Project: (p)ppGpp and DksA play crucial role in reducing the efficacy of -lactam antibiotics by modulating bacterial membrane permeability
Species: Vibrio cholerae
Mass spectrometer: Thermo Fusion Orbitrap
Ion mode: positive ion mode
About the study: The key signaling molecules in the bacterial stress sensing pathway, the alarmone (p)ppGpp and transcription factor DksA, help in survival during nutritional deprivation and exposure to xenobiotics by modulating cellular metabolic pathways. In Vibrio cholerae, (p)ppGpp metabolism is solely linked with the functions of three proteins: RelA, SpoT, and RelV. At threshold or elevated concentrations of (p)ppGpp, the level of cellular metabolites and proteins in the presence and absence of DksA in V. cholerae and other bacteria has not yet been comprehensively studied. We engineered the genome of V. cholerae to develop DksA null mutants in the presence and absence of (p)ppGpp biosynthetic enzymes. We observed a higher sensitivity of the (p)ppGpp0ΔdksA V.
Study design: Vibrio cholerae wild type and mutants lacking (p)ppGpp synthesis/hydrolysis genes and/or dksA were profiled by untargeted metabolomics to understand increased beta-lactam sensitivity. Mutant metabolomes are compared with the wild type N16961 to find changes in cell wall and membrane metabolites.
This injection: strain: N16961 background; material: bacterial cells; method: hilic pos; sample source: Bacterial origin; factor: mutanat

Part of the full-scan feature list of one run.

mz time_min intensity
796.785 1.70 3.4e4
779.849 1.70 3.4e4
798.782 1.70 3.4e4
122.081 1.70 3.3e4
771.861 1.70 3.1e4
794.787 1.70 3.1e4
349.055 1.70 2.9e4
316.321 1.70 2.1e4
738.952 1.70 2.0e4
192.159 1.70 2.0e4
781.846 1.70 1.9e4
792.790 1.70 1.4e4
334.764 1.70 7.1e3
285.098 1.70 6.6e3
368.241 1.70 5.9e3
134.063 1.70 5.6e3
502.244 1.70 5.6e3
752.929 1.73 8.7e4
756.923 1.73 8.5e4
758.920 1.73 5.3e4
347.335 1.73 5.1e4
750.931 1.73 4.6e4
760.917 1.73 2.9e4
573.988 1.73 1.9e4
94.032 1.73 1.2e4
663.454 1.73 1.1e4
127.050 1.73 9.0e3
449.349 1.73 8.3e3
169.134 1.73 6.7e3
301.114 1.73 6.4e3
269.100 1.73 6.1e3
393.240 1.73 5.8e3
274.331 1.76 2.6e4
275.486 1.76 2.6e4
273.071 1.76 2.5e4
288.290 1.76 2.3e4
320.307 1.76 1.7e4
572.990 1.76 1.5e4
340.125 1.76 8.9e3
300.290 1.76 6.9e3
199.169 1.76 6.9e3
818.359 1.76 6.5e3
564.338 1.76 6.5e3
137.046 1.79 7.2e4
90.055 1.79 2.4e4
343.296 1.79 1.4e4
259.093 1.79 1.1e4
314.342 1.79 1.1e4
274.008 1.79 9.9e3
120.066 1.79 9.4e3
534.291 1.79 7.4e3
154.086 1.79 7.0e3
436.254 1.79 6.9e3
466.983 1.79 5.9e3
251.150 1.79 5.2e3
150.055 1.81 6.4e4
364.261 1.81 9.7e3
127.087 1.81 9.1e3
452.322 1.81 6.2e3
286.310 1.84 3.1e4
177.066 1.84 1.6e4
312.096 1.84 5.5e3
176.092 1.87 2.0e4
158.081 1.87 1.3e4
167.082 1.87 7.0e3
517.990 1.87 6.5e3
232.227 1.90 1.1e4
113.035 1.90 9.4e3
448.254 1.90 5.8e3
170.081 1.93 5.1e4
156.984 1.93 1.6e4
264.108 1.93 1.5e4
148.097 1.93 8.1e3
521.984 1.93 7.4e3
334.303 1.93 7.3e3
627.990 1.93 6.5e3
147.076 1.93 6.5e3
303.979 1.96 1.4e4
91.967 1.96 1.2e4
519.987 1.96 9.0e3
163.123 1.96 7.2e3
678.997 1.96 7.1e3
158.096 1.96 7.0e3
99.081 1.96 5.4e3
360.977 1.99 4.6e4
741.984 1.99 2.8e4
720.019 1.99 2.1e4
494.324 1.99 1.9e4
144.066 1.99 1.7e4
482.325 1.99 1.4e4
429.018 1.99 8.8e3
289.257 1.99 7.5e3
743.982 1.99 7.2e3
625.993 1.99 7.0e3
485.017 1.99 6.4e3
290.002 1.99 5.8e3
417.218 2.02 3.3e4
722.533 2.02 2.9e4
725.529 2.02 2.7e4
518.265 2.02 2.3e4
362.974 2.02 1.6e4
714.030 2.02 1.4e4
272.295 2.02 8.9e3
456.518 2.02 8.7e3
219.209 2.02 6.6e3
728.005 2.05 3.3e4
161.092 2.05 3.1e4
311.258 2.05 1.3e4
197.973 2.05 1.0e4
313.274 2.05 7.5e3
680.993 2.05 7.4e3
109.076 2.05 7.0e3
376.015 2.05 5.7e3
358.980 2.08 7.5e4
492.249 2.08 4.6e4
305.976 2.08 2.4e4
246.097 2.08 2.1e4
139.050 2.08 1.9e4
121.040 2.08 1.1e4
436.282 2.08 1.1e4
400.212 2.08 1.1e4
722.016 2.08 1.0e4
236.038 2.08 8.1e3
723.532 2.11 3.4e4
716.026 2.11 2.2e4
881.543 2.11 2.0e4
666.054 2.11 1.4e4
411.983 2.11 8.4e3
530.205 2.11 6.3e3
791.573 2.11 5.2e3
426.262 2.14 7.6e4
307.974 2.14 1.5e4
726.528 2.14 1.5e4
349.513 2.14 1.2e4
192.175 2.14 8.4e3
663.058 2.14 6.8e3
793.570 2.14 6.7e3
929.073 2.14 5.5e3
455.520 2.14 5.4e3
562.525 2.17 5.0e4
244.264 2.17 3.5e4
721.534 2.17 2.1e4
560.528 2.17 1.8e4
469.560 2.17 1.4e4
525.559 2.17 1.4e4
403.515 2.17 7.9e3
424.246 2.17 6.8e3
252.973 2.17 6.0e3
130.086 2.20 3.2e4
708.073 2.20 2.9e4
548.066 2.20 1.9e4
356.983 2.20 1.9e4
421.549 2.20 1.8e4
984.075 2.20 1.6e4
601.069 2.20 1.3e4
286.044 2.20 1.3e4
108.993 2.20 1.1e4
350.512 2.20 9.9e3
284.047 2.20 8.2e3
710.571 2.20 8.1e3
792.572 2.20 6.9e3
662.061 2.23 7.3e4
232.044 2.23 6.4e4
656.070 2.23 5.2e4
563.524 2.23 4.7e4
564.522 2.23 4.3e4
664.058 2.23 3.8e4
470.558 2.23 3.5e4
71.037 2.23 3.3e4
234.041 2.23 3.1e4
724.530 2.23 3.0e4
474.553 2.23 2.9e4
869.081 2.23 2.7e4
883.540 2.23 2.6e4
718.022 2.23 2.5e4
397.045 2.23 2.5e4
196.067 2.23 2.5e4
873.575 2.23 2.2e4
313.546 2.23 1.6e4
73.034 2.23 1.3e4
616.527 2.23 1.2e4
452.045 2.23 1.2e4
880.544 2.23 9.6e3
422.548 2.23 9.5e3
396.046 2.23 9.2e3
430.017 2.23 9.1e3
618.524 2.23 7.9e3
288.041 2.23 7.6e3
247.073 2.23 7.3e3
431.016 2.23 7.1e3
738.569 2.23 6.9e3
377.014 2.23 6.6e3
309.971 2.23 6.0e3
365.550 2.26 6.9e4
339.049 2.26 6.8e4
442.060 2.26 5.5e4
471.557 2.26 5.2e4
419.552 2.26 5.0e4
473.554 2.26 4.7e4
337.052 2.26 3.3e4
